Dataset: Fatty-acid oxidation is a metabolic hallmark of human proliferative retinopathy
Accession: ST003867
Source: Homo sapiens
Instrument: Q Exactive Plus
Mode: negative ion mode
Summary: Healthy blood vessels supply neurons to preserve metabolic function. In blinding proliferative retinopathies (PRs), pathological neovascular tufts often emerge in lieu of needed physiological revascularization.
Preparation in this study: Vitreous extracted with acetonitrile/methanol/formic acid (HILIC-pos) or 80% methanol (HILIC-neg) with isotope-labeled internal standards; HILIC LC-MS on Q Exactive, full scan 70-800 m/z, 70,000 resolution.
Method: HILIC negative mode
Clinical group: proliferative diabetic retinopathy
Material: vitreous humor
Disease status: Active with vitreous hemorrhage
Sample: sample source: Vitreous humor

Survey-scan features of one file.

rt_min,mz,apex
3.71,374.015,1.4e5
3.71,391.238,1.5e5
3.72,98.025,2.8e5
3.72,212.064,3.4e5
3.72,211.059,2.1e5
3.73,129.056,5.2e5
3.73,385.008,2.6e5
3.73,267.046,2.1e5
3.73,101.061,1.8e5
3.73,506.302,1.6e5
3.73,242.176,5.9e5
3.74,143.035,4.2e5
3.74,414.254,2.6e5
3.74,264.016,1.9e5
3.74,382.202,1.5e5
3.74,205.160,1.4e5
3.74,278.154,1.7e5
3.74,272.089,1.4e5
3.75,177.047,2.5e5
3.75,303.005,2.3e5
3.75,495.304,1.7e5
3.75,729.361,1.4e5
3.75,174.059,2.7e5
3.75,381.010,1.9e5
3.75,128.035,1.4e5
3.76,211.064,4.3e5
3.76,267.090,2.3e5
3.76,331.000,2.3e5
3.76,413.003,1.9e5
3.76,165.056,1.4e5
3.76,131.046,1.4e6
3.76,225.080,3.9e5
3.76,497.312,2.0e5
3.76,209.073,1.9e5
3.76,727.364,1.8e5
3.76,583.121,1.6e5
3.76,495.334,1.5e5
3.77,435.276,3.4e5
3.77,82.003,1.9e5
3.77,214.079,1.8e5
3.77,448.260,1.6e5
3.77,99.009,1.6e5
3.77,131.083,7.7e5
3.77,468.286,5.6e5
3.77,463.307,3.9e5
3.77,108.996,3.9e5
3.77,493.318,2.6e5
3.77,235.018,1.6e5
3.77,432.265,1.5e5
3.78,433.297,1.3e6
3.78,485.313,1.1e6
3.78,208.069,6.6e5
3.78,209.066,5.8e5
3.78,499.328,4.6e5
3.78,101.024,2.7e5
3.78,526.346,2.6e5
3.78,442.271,2.4e5
3.78,501.116,2.4e5
3.78,416.270,2.3e5
3.78,177.982,2.1e5
3.78,205.054,2.0e5
3.78,439.307,1.8e5
3.78,513.331,1.7e5
3.78,377.056,1.7e5
3.78,673.378,1.4e5
3.78,213.049,1.1e6
3.78,365.223,5.4e5
3.78,142.023,4.5e5
3.78,390.255,3.8e5
3.78,508.317,3.3e5
3.78,476.339,1.5e5
3.78,527.323,1.4e5
3.78,637.358,1.4e5
3.79,337.111,6.3e5
3.79,425.292,5.9e5
3.79,174.108,3.8e5
3.79,328.985,1.8e5
3.79,418.249,1.5e5
3.79,192.070,6.2e5
3.79,235.112,2.9e5
3.79,143.035,2.5e5
3.79,141.030,2.4e5
3.79,154.947,2.2e5
3.79,159.030,2.2e5
3.79,538.346,1.8e5
3.79,399.024,1.6e5
3.79,289.073,1.4e5
3.80,186.974,6.2e5
3.80,419.114,4.8e5
3.80,163.061,2.3e5
3.80,510.296,1.8e5
3.80,114.020,1.7e5
3.80,220.065,1.5e5
3.80,176.039,1.4e5
3.80,494.302,6.6e5
3.80,410.988,4.0e5
3.80,113.036,3.6e5
3.80,617.349,3.0e5
3.80,76.970,2.5e5
3.80,475.307,2.1e5
